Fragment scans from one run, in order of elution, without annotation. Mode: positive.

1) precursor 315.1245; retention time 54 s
82.0688 (42), 86.0965 (46), 105.0352 (264), 119.0507 (45), 120.0824 (172), 138.0792 (36), 149.0611 (999), 150.0668 (90), 166.0877 (209), 171.1150 (47), 182.0818 (34), 199.1103 (57), 213.1257 (77), 245.1177 (72), 250.1098 (69), 255.1726 (44), 278.1067 (49), 296.1143 (191)

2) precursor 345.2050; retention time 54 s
105.0338 (541), 123.0433 (162), 136.0764 (116), 147.0493 (129), 148.0745 (107), 163.0744 (699), 165.0494 (103), 166.0869 (195), 177.0670 (123), 179.0799 (98), 182.0797 (113), 275.1310 (132), 285.1814 (124), 308.1193 (124), 326.1265 (543), 328.1319 (107), 343.1807 (108), 345.2060 (999)

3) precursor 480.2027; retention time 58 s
103.0538 (28), 120.0814 (885), 121.0832 (98), 124.9944 (24), 131.0495 (72), 149.0618 (116), 166.0879 (999), 167.0905 (117), 176.8090 (21), 188.0944 (33), 203.1459 (29), 204.0891 (22), 205.1344 (30), 246.1319 (26), 337.1081 (22), 387.0300 (22), 478.2460 (31), 478.2808 (21)

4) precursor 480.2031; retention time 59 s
84.0491 (29), 93.9991 (21), 103.0563 (29), 120.0814 (999), 121.0849 (115), 149.0595 (22), 166.0876 (605), 167.0893 (134), 179.0006 (24), 199.0328 (26), 203.1342 (24), 217.1557 (24), 237.0111 (21), 377.1771 (23), 426.1757 (23)

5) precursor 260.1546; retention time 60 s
84.0443 (872), 110.0716 (500), 113.0339 (635), 128.1079 (685), 129.0632 (423), 132.1031 (652), 140.1128 (415), 145.0734 (567), 151.0876 (999), 162.9704 (415), 169.0202 (736), 176.9892 (415), 198.1357 (626), 214.1427 (703), 224.0893 (474), 242.1452 (863), 243.1020 (415), 243.1358 (423)

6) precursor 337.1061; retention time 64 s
86.0627 (54), 110.0787 (48), 120.0797 (115), 121.0677 (44), 126.0540 (48), 166.0879 (107), 166.1236 (47), 173.1309 (77), 200.1242 (69), 215.1075 (44), 222.0888 (48), 227.1362 (45), 273.0452 (45), 281.1529 (331), 282.1584 (67), 299.1611 (130), 335.1975 (51), 337.1070 (999)

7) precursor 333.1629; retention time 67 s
86.0968 (21), 103.0545 (27), 105.0342 (262), 106.0388 (39), 116.0729 (20), 120.0813 (566), 121.0863 (26), 149.0606 (999), 150.0642 (78), 166.0887 (318), 167.0906 (56), 171.1499 (36), 172.0972 (24), 233.1118 (24), 279.1383 (57), 281.1544 (36), 297.1437 (33), 333.1665 (41)

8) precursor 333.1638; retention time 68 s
86.0956 (22), 105.0343 (280), 120.0815 (304), 121.0809 (23), 131.0510 (32), 149.0606 (999), 150.0650 (70), 166.0877 (242), 167.0924 (44), 171.1494 (22), 172.0963 (36), 279.1373 (40), 297.1487 (43), 331.1718 (23), 333.1677 (25)

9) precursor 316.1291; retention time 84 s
77.0390 (22), 86.0966 (26), 88.0745 (20), 105.0336 (223), 110.0616 (20), 149.0608 (999), 150.0637 (102), 151.0691 (27), 154.0489 (22), 168.1052 (22), 171.1153 (53), 193.1078 (21), 200.1429 (28), 213.1249 (46), 215.1270 (22), 257.9797 (25), 301.2019 (25), 314.1773 (33)

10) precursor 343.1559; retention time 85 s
86.0960 (186), 105.0345 (288), 110.0718 (184), 113.1063 (136), 126.0516 (71), 135.0956 (73), 163.0766 (999), 169.0721 (83), 171.1529 (103), 181.0949 (85), 199.1495 (85), 200.0586 (70), 203.0345 (73), 213.1594 (139), 229.0311 (91), 239.0065 (99), 247.1315 (93), 324.1478 (71)

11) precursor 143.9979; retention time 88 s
80.9445 (71), 84.9600 (999), 85.0634 (39), 86.0931 (48), 98.0699 (97), 99.0456 (59), 101.0595 (51), 102.0806 (51), 102.9754 (35), 114.9671 (59), 115.0758 (77), 120.9835 (66), 121.0335 (51), 128.1038 (70), 129.1027 (55), 134.0401 (48), 141.9819 (51), 143.9965 (62)

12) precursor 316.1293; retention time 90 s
77.0385 (20), 85.0485 (21), 98.0989 (20), 105.0341 (260), 106.0394 (28), 116.0698 (21), 149.0613 (999), 150.0633 (102), 171.1172 (32), 171.1477 (42), 199.1085 (21)

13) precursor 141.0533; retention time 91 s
82.0411 (315), 84.9617 (543), 88.9576 (438), 97.9687 (543), 107.0732 (666), 109.0272 (736), 112.0756 (596), 113.9682 (876), 114.0891 (666), 123.0417 (561), 124.0780 (999), 130.9676 (438), 131.9786 (473)

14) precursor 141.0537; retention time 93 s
79.0092 (248), 84.0782 (285), 84.9601 (346), 86.0624 (338), 87.9925 (263), 93.9359 (248), 95.0875 (188), 96.9615 (308), 99.0790 (668), 100.0759 (293), 100.9442 (248), 109.0308 (255), 113.9705 (218), 116.9261 (188), 123.0838 (646), 124.0755 (203), 131.0929 (338), 141.0544 (999)

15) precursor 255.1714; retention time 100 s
105.0324 (81), 121.0758 (377), 123.0808 (76), 124.0621 (91), 136.0814 (115), 137.0623 (78), 138.0769 (139), 156.0530 (83), 159.0411 (78), 163.0766 (98), 164.0840 (115), 178.0643 (76), 185.0974 (85), 195.1152 (189), 195.1552 (87), 210.2002 (83), 242.9127 (133), 255.1732 (999)

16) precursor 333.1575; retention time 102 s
105.0336 (172), 106.0377 (65), 149.0614 (999), 150.0642 (111), 187.1474 (38), 281.1543 (23)

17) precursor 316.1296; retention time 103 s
86.0970 (36), 105.0329 (293), 116.0706 (25), 117.0770 (31), 149.0606 (999), 150.0655 (132), 159.0897 (45), 170.0642 (28), 171.1163 (41), 171.1506 (57), 185.1691 (50), 199.1096 (34), 200.1369 (31), 201.1214 (32), 219.1395 (72), 248.1171 (28), 280.1174 (29), 297.1789 (27)

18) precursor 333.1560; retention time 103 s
105.0346 (187), 106.0386 (51), 149.0291 (24), 149.0608 (999), 150.0637 (138), 187.1421 (21), 215.1407 (23), 313.1381 (20)

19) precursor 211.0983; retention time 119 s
83.0517 (156), 84.0800 (142), 84.9608 (202), 96.9025 (149), 98.9768 (159), 101.0637 (361), 105.0331 (999), 106.0371 (230), 119.9830 (156), 129.0918 (174), 132.0851 (237), 149.0595 (790), 160.9898 (138), 163.9879 (174), 169.0749 (181), 193.1354 (170), 194.0497 (142), 211.0946 (163)

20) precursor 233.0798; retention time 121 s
84.9594 (999), 85.0281 (849), 86.0955 (439), 100.9935 (217), 111.0824 (318), 125.9689 (159), 143.0053 (268), 143.9948 (205), 144.1008 (205), 147.0000 (380), 148.9921 (184), 162.9644 (192), 173.0834 (393), 188.0943 (217), 200.1276 (196), 207.0138 (305), 209.0673 (222), 225.0285 (171)

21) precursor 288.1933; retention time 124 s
86.0974 (999), 111.1231 (205), 120.0746 (214), 121.0681 (346), 132.1042 (205), 144.1019 (200), 153.0156 (205), 161.0755 (195), 169.1322 (205), 185.1641 (721), 191.0209 (249), 205.1647 (185), 213.1586 (278), 217.1091 (244), 238.0885 (210), 261.0075 (214), 261.0329 (200), 265.0585 (219)

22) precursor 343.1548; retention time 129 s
84.0815 (86), 86.0951 (257), 105.0347 (452), 115.0972 (97), 125.0714 (100), 132.0675 (93), 132.1002 (111), 163.0765 (999), 164.0786 (162), 185.1648 (130), 192.8321 (165), 196.1405 (100), 202.0011 (81), 219.1109 (83), 236.0879 (104), 264.0892 (90), 291.1602 (104), 295.0577 (114)

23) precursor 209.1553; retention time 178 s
91.0554 (168), 99.0443 (317), 99.0809 (399), 105.0347 (270), 109.1022 (350), 119.0874 (177), 123.0820 (861), 127.1149 (336), 131.0865 (198), 133.1057 (261), 149.0590 (373), 149.1271 (175), 151.1129 (999), 152.1179 (168), 167.1452 (367), 173.1349 (215), 191.1454 (402), 209.1568 (891)

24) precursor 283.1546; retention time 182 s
84.0808 (123), 95.0539 (145), 99.0420 (266), 107.0853 (163), 119.0870 (146), 125.0615 (223), 133.1020 (232), 141.0940 (191), 143.1075 (142), 155.1083 (146), 165.0915 (151), 183.1050 (249), 237.1465 (125), 246.1540 (248), 264.1674 (129), 265.1418 (197), 267.1627 (146), 283.1520 (999)

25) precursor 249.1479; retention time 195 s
93.0718 (75), 95.0874 (51), 113.0173 (39), 119.0903 (42), 123.1085 (42), 138.0941 (39), 155.1116 (69), 161.1096 (41), 167.1180 (53), 176.0416 (47), 178.1712 (50), 179.0056 (45), 179.0883 (43), 183.0385 (79), 192.1448 (51), 203.1536 (51), 213.1871 (49), 249.1479 (999)

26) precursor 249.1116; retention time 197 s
80.0472 (62), 105.0347 (97), 124.0858 (77), 134.0970 (92), 144.0816 (66), 145.1074 (58), 147.1057 (62), 150.0630 (61), 152.0598 (116), 154.1217 (65), 161.1000 (58), 173.1305 (82), 180.1392 (67), 188.0974 (66), 203.0639 (78), 203.0930 (61), 220.0819 (67), 249.1137 (999)

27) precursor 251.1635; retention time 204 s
79.0553 (89), 85.0644 (49), 108.0447 (42), 119.0882 (48), 121.0676 (43), 130.0663 (65), 135.0813 (39), 137.0927 (58), 164.0305 (43), 167.1056 (78), 170.0626 (76), 201.0786 (45), 206.1049 (46), 208.0847 (45), 208.1373 (44), 216.1393 (53), 217.1566 (48), 251.1631 (999)

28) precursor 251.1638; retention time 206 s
108.0813 (28), 117.0577 (30), 122.1028 (32), 123.0422 (48), 148.0827 (52), 163.0320 (30), 165.0883 (35), 166.9971 (33), 182.0556 (35), 201.0677 (31), 205.1381 (30), 222.1094 (34), 231.0675 (37), 232.1527 (30), 233.1525 (32), 234.1469 (53), 249.2335 (29), 251.1647 (999)

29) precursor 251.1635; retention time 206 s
85.0681 (32), 99.0794 (37), 130.0680 (41), 134.0471 (120), 150.0042 (34), 177.0972 (38), 182.0506 (420), 183.0576 (27), 194.0521 (58), 194.0839 (39), 206.1559 (27), 229.0873 (42), 233.1546 (30), 235.1347 (38), 238.1000 (66), 243.2131 (28), 249.0734 (32), 251.1633 (999)

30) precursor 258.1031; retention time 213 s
85.0263 (42), 105.0342 (999), 106.0381 (220), 117.0915 (37), 118.1008 (34), 145.0754 (50), 160.9918 (205), 163.0764 (636), 164.0803 (378), 179.0034 (255), 191.0600 (50), 197.0132 (185), 197.0832 (89), 209.0699 (74), 215.0245 (145), 216.0289 (35), 240.1443 (34), 258.1015 (73)

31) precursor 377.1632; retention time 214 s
105.0344 (65), 160.9919 (185), 179.0027 (175), 197.0131 (141), 197.0852 (114), 206.0884 (40), 209.0675 (20), 215.0236 (146), 258.1035 (999), 259.1095 (40), 277.0785 (28), 295.0872 (66), 361.2859 (46)

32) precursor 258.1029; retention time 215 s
105.0341 (729), 106.0373 (150), 117.0926 (170), 145.0726 (116), 157.0509 (57), 160.9936 (159), 163.0764 (999), 164.0803 (738), 165.0836 (84), 179.0037 (192), 191.0625 (56), 197.0126 (203), 197.0849 (152), 206.0865 (78), 209.0681 (55), 215.0238 (165), 236.0989 (68), 258.1026 (126)

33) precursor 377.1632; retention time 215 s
105.0344 (47), 149.0626 (31), 160.9931 (111), 179.0025 (110), 197.0139 (114), 197.0843 (115), 206.0896 (116), 215.0241 (55), 258.1036 (999), 259.1040 (31), 295.0878 (48), 313.0907 (26), 361.2889 (46)

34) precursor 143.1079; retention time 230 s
84.0794 (131), 85.9263 (90), 90.9493 (96), 97.1036 (287), 100.0403 (106), 102.9682 (101), 107.0899 (161), 113.9658 (79), 115.0549 (128), 117.9604 (106), 120.0261 (145), 125.0966 (295), 141.0735 (96), 143.1097 (999)

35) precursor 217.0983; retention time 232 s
83.0821 (204), 93.0682 (291), 96.0910 (133), 105.0301 (308), 107.0763 (154), 120.0808 (137), 128.0690 (166), 155.0771 (200), 158.9586 (142), 160.9919 (196), 166.0581 (275), 173.0518 (166), 173.1015 (196), 174.0999 (166), 181.0608 (179), 183.0528 (137), 202.0818 (208), 217.0946 (999)

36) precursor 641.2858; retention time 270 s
83.0848 (73), 97.1031 (67), 107.0876 (117), 125.0990 (74), 153.0205 (121), 171.1005 (90), 189.1145 (60), 199.0663 (69), 209.0513 (135), 227.0602 (379), 227.1295 (388), 245.0713 (438), 246.0781 (68), 263.0818 (341), 453.1801 (107), 471.1920 (98), 638.4321 (59), 641.2883 (999)

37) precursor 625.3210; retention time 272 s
109.1063 (68), 115.0566 (125), 131.0482 (70), 133.1041 (68), 193.1149 (81), 211.0966 (87), 227.1299 (101), 227.9253 (108), 323.2010 (83), 335.2216 (89), 472.3127 (68), 509.2266 (69), 621.9169 (76), 622.0288 (695), 622.3910 (103), 623.0372 (93), 623.3139 (114), 625.3184 (999)

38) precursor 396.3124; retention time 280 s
85.0286 (564), 91.0560 (174), 99.0809 (142), 135.1194 (196), 149.0578 (93), 199.0685 (93), 213.1367 (135), 215.0276 (140), 217.0924 (103), 227.1252 (107), 237.1063 (91), 281.1686 (144), 308.7059 (95), 324.6728 (101), 351.1855 (131), 394.1715 (131), 394.8019 (113), 396.3094 (999)

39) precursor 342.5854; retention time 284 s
77.0382 (35), 81.0344 (35), 95.0502 (21), 105.0341 (999), 106.0374 (47), 149.0610 (479), 150.0656 (46), 182.9767 (25), 194.9742 (53), 212.9850 (51), 239.0016 (38), 240.0044 (27), 265.0163 (49), 267.0187 (31), 283.0278 (195), 284.0284 (27), 285.0267 (68)

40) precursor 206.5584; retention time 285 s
77.0408 (85), 85.0681 (40), 86.0598 (34), 95.0488 (30), 105.0352 (999), 106.0356 (51), 107.0380 (30), 109.1051 (38), 109.9577 (36), 135.1296 (32), 147.0808 (35), 150.1240 (89), 160.9942 (279), 166.1032 (31), 167.0924 (34), 179.0049 (266), 190.1574 (36), 197.0110 (145)

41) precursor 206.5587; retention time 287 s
77.0379 (77), 81.0331 (65), 94.0660 (106), 105.0359 (999), 105.0717 (109), 117.0061 (64), 133.0181 (46), 160.9939 (108), 161.1357 (55), 164.0995 (54), 179.0024 (111), 180.0195 (49), 182.9730 (64), 182.9983 (54), 187.1452 (67), 188.0649 (46), 195.0612 (75), 197.0155 (295)

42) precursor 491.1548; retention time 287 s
83.0860 (21), 85.0289 (34), 95.0490 (26), 105.0350 (236), 149.0609 (170), 150.0640 (38), 160.9901 (88), 179.0049 (116), 184.0763 (22), 197.0141 (86), 215.0236 (76), 267.0616 (32), 334.0980 (999), 335.1011 (49), 336.0872 (41), 371.0895 (30), 475.1047 (44), 488.3505 (21)

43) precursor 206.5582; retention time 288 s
82.9568 (186), 84.9604 (208), 94.0637 (380), 105.0035 (177), 105.0331 (999), 109.0649 (181), 123.1166 (203), 145.9785 (190), 147.1057 (172), 160.9938 (623), 161.9934 (270), 165.0105 (190), 165.9930 (212), 178.1085 (212), 179.0022 (371), 181.0359 (305), 184.0068 (225), 195.0608 (300)

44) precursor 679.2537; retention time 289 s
137.1360 (54), 147.0806 (44), 149.0612 (66), 157.1021 (49), 160.9913 (102), 182.1120 (44), 185.1332 (42), 203.1087 (44), 243.0955 (45), 337.1045 (587), 338.1134 (96), 365.1379 (999), 366.1380 (97), 428.7289 (45), 619.2216 (183), 620.2299 (48), 675.4301 (47), 676.4081 (47)

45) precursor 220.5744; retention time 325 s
81.0340 (62), 93.8803 (42), 95.0535 (45), 105.0342 (999), 106.0370 (113), 116.9721 (35), 135.0881 (38), 160.9947 (129), 163.0831 (52), 165.0756 (47), 171.0205 (47), 179.0026 (250), 191.0170 (38), 197.0161 (167), 200.9879 (53), 209.0693 (36), 215.0240 (242), 216.0284 (50)

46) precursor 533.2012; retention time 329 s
105.0340 (483), 106.0380 (27), 149.0604 (42), 160.9923 (125), 163.0766 (371), 164.0810 (54), 179.0029 (124), 197.0137 (109), 215.0257 (77), 301.1109 (198), 362.1294 (999), 363.1323 (87), 381.1035 (29), 399.1149 (62), 503.1388 (167), 504.1439 (47), 521.1517 (43)

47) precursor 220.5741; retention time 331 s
77.0392 (76), 105.0347 (999), 106.0359 (78), 110.9536 (25), 111.9561 (22), 123.0443 (40), 148.9885 (27), 154.2014 (22), 160.9912 (102), 163.0755 (306), 163.1152 (33), 175.0108 (26), 179.0021 (158), 184.0115 (26), 197.0106 (90), 198.0110 (25), 204.0523 (27), 215.0227 (136)

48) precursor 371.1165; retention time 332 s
77.0389 (24), 81.0331 (21), 105.0342 (999), 106.0361 (84), 163.0775 (642), 164.0821 (65), 165.1463 (27), 277.0402 (27), 293.0657 (20), 311.0603 (25)

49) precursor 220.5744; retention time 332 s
77.0384 (110), 81.0338 (71), 81.0871 (24), 85.0626 (25), 105.0343 (999), 106.0394 (80), 112.9908 (29), 160.9864 (34), 163.0759 (184), 177.0098 (27), 179.0024 (108), 196.1226 (24), 197.0154 (70), 207.0132 (24), 209.0646 (79), 215.0232 (99), 216.0302 (28), 218.0687 (46)

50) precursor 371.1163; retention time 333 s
77.0404 (56), 79.0536 (32), 95.0716 (29), 105.0344 (999), 106.0373 (208), 128.0900 (42), 146.0940 (35), 163.0763 (695), 163.1265 (28), 164.0793 (51), 165.0857 (35), 193.1503 (31), 200.0119 (31), 225.1537 (31), 293.0313 (45), 304.1857 (29), 335.3063 (31), 341.0331 (31)

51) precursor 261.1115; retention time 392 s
94.9803 (74), 95.9451 (140), 99.9764 (55), 106.0720 (60), 116.9697 (91), 132.0671 (88), 132.9645 (85), 135.1172 (107), 140.9759 (88), 145.1035 (71), 149.1345 (88), 166.1000 (88), 199.0253 (47), 214.1474 (110), 218.1417 (110), 232.0061 (88), 234.0337 (47), 261.1079 (999)

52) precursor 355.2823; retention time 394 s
91.0520 (76), 109.0975 (40), 112.0653 (41), 118.9636 (75), 119.0849 (44), 131.0016 (39), 148.9738 (70), 170.0637 (38), 188.9965 (45), 189.1257 (39), 235.0754 (46), 240.1263 (52), 266.0826 (40), 313.2934 (53), 314.1608 (37), 314.2083 (40), 353.2661 (999), 355.2808 (893)

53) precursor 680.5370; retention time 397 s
112.0287 (22), 350.2597 (149), 350.7602 (75), 353.2683 (999), 354.2722 (155)

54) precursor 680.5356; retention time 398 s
112.0282 (37), 350.2593 (210), 350.7602 (69), 353.2679 (999), 354.2708 (163), 677.4862 (30)

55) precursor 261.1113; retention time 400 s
118.0853 (78), 133.0797 (126), 135.0029 (45), 147.1197 (120), 164.9922 (100), 189.9637 (56), 202.0131 (81), 232.0141 (73), 244.1578 (73), 261.1137 (999)

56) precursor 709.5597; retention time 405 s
163.1390 (36), 200.0026 (28), 279.1219 (35), 349.2386 (30), 353.2666 (999), 354.2690 (257), 355.2729 (33), 363.2678 (134), 363.7555 (40), 365.1631 (26), 367.2714 (26), 377.2705 (41), 379.2843 (689), 380.2891 (245), 705.6696 (28), 706.4697 (100), 707.4203 (31), 707.4878 (91)

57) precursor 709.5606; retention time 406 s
83.0848 (53), 89.0609 (56), 112.0875 (63), 156.0928 (59), 186.8961 (66), 223.0549 (88), 257.1247 (51), 262.1569 (86), 285.1418 (51), 353.2685 (866), 354.2699 (182), 365.1372 (104), 376.2702 (53), 377.2668 (61), 379.2841 (999), 380.2882 (177), 706.4843 (97), 707.4775 (219)

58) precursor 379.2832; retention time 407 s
81.0711 (44), 114.0701 (34), 121.0982 (66), 131.0002 (39), 136.1270 (47), 143.0772 (44), 175.9952 (39), 178.1178 (33), 245.1532 (45), 249.0498 (39), 249.1585 (37), 257.1880 (46), 266.8201 (39), 289.1487 (39), 359.1200 (36), 377.2685 (139), 377.3220 (39), 379.2872 (999)

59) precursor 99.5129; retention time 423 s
74.9794 (43), 78.9983 (276), 80.9744 (156), 88.0042 (423), 93.0555 (133), 97.0102 (999), 98.0046 (160)

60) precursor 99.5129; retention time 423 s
88.0050 (600), 89.0031 (163), 97.0104 (999), 98.0088 (280)

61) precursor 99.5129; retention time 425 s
80.9397 (48), 82.0635 (59), 88.0043 (671), 89.0000 (73), 94.1002 (46), 97.0103 (999), 97.1027 (54), 97.9556 (48), 98.0120 (193)

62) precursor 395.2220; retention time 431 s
116.9706 (544), 131.0017 (338), 140.9854 (267), 158.9987 (221), 173.0116 (217), 174.9905 (461), 184.9902 (296), 189.0036 (511), 191.0231 (348), 209.0870 (315), 306.2843 (238), 313.1667 (450), 331.1805 (930), 333.1778 (375), 349.1889 (657), 351.1836 (442), 367.2018 (999), 369.1965 (390)

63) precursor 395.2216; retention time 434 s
126.9685 (201), 143.0005 (274), 152.9956 (152), 154.9659 (224), 158.9914 (166), 174.9909 (422), 176.9891 (195), 177.0108 (135), 189.0063 (179), 313.1692 (273), 314.1769 (149), 331.1776 (357), 349.1896 (569), 350.2014 (165), 351.1841 (229), 367.2020 (999), 368.2073 (204), 369.1942 (210)

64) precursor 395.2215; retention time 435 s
116.9722 (319), 145.0115 (314), 145.1022 (197), 157.0123 (226), 176.9878 (156), 185.0134 (169), 189.0076 (604), 197.0650 (145), 223.1043 (169), 331.1789 (327), 332.1852 (260), 349.1915 (747), 351.1892 (252), 352.1881 (252), 367.2050 (999), 369.1915 (270), 372.2098 (228), 393.2976 (184)

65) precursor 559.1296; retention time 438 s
83.0230 (97), 95.0923 (104), 123.0406 (145), 133.0888 (106), 152.0585 (113), 179.0513 (101), 219.2130 (111), 223.0638 (123), 225.0544 (159), 227.0434 (164), 261.1494 (125), 266.9903 (130), 272.1049 (92), 355.0717 (106), 373.0998 (145), 556.4091 (145), 557.4067 (330), 559.1342 (999)

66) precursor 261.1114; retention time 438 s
104.9653 (97), 115.9664 (97), 134.9922 (118), 139.9872 (85), 148.9659 (103), 167.1012 (112), 168.8692 (74), 172.0016 (130), 181.0528 (50), 199.0258 (100), 204.0341 (94), 206.9985 (94), 212.8923 (82), 228.9004 (103), 234.0779 (94), 237.9111 (103), 246.1255 (118), 261.1125 (999)

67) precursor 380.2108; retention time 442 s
131.0013 (234), 140.9868 (291), 143.0014 (231), 167.0382 (223), 174.9920 (290), 176.9856 (203), 185.0112 (264), 189.0077 (554), 203.0264 (286), 213.0436 (194), 239.1142 (185), 241.0746 (205), 269.1095 (192), 337.1709 (512), 339.1854 (599), 357.1991 (999), 358.2015 (201), 359.1958 (190)

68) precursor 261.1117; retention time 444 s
109.0636 (109), 110.9724 (187), 113.0587 (45), 192.1386 (105), 201.0182 (123), 216.0207 (90), 220.8770 (101), 233.0158 (109), 233.1123 (49), 237.8876 (146), 238.8941 (109), 243.0667 (82), 251.9112 (90), 259.2114 (90), 261.1138 (999)

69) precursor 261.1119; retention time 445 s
95.0862 (153), 115.9620 (88), 118.0892 (113), 147.9996 (85), 189.9830 (119), 192.8814 (159), 204.8721 (96), 232.2179 (91), 233.9015 (113), 261.1101 (999)

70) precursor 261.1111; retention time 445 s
80.0576 (116), 83.0832 (92), 115.9631 (114), 127.8588 (125), 140.9777 (60), 144.9947 (81), 149.1354 (35), 170.0077 (95), 176.9909 (73), 197.1204 (49), 228.8942 (97), 261.1138 (999)

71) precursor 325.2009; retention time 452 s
85.1047 (168), 113.1364 (275), 136.9307 (119), 137.0609 (104), 148.9624 (107), 159.0353 (125), 180.9224 (142), 194.8674 (122), 230.8644 (139), 233.9013 (182), 238.8809 (177), 243.8929 (142), 261.8976 (203), 263.8909 (316), 265.2554 (156), 279.9118 (104), 323.6928 (156), 325.2007 (999)

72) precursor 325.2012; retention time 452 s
83.0881 (169), 93.0716 (111), 115.9620 (135), 118.9464 (111), 137.1399 (106), 141.0934 (116), 153.0688 (119), 177.1665 (127), 192.8737 (219), 203.1915 (119), 228.8979 (106), 231.0675 (124), 247.2476 (196), 251.9118 (143), 259.9937 (114), 261.8965 (151), 265.2588 (135), 325.1992 (999)

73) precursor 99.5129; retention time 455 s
78.9991 (60), 84.9451 (61), 88.0040 (533), 88.0480 (41), 89.0026 (275), 91.9919 (94), 92.0051 (77), 97.0106 (999), 97.9536 (49), 98.0070 (245)

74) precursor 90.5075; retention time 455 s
76.8891 (324), 78.9985 (189), 87.8274 (419), 88.0047 (999), 88.5070 (432)

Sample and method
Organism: Homo sapiens
Instrument: maXis
Study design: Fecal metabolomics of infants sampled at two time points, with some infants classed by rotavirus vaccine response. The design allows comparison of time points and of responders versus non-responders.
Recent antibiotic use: <6 months
Extract: ethanol extraction
Clinical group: rotavirus vaccine non-responder
Material: stool
Dataset: CMI - UVA Fecal Metabolomics 10.11.2018
Tags: CMI, GNPS, Fecal, Metabolomics
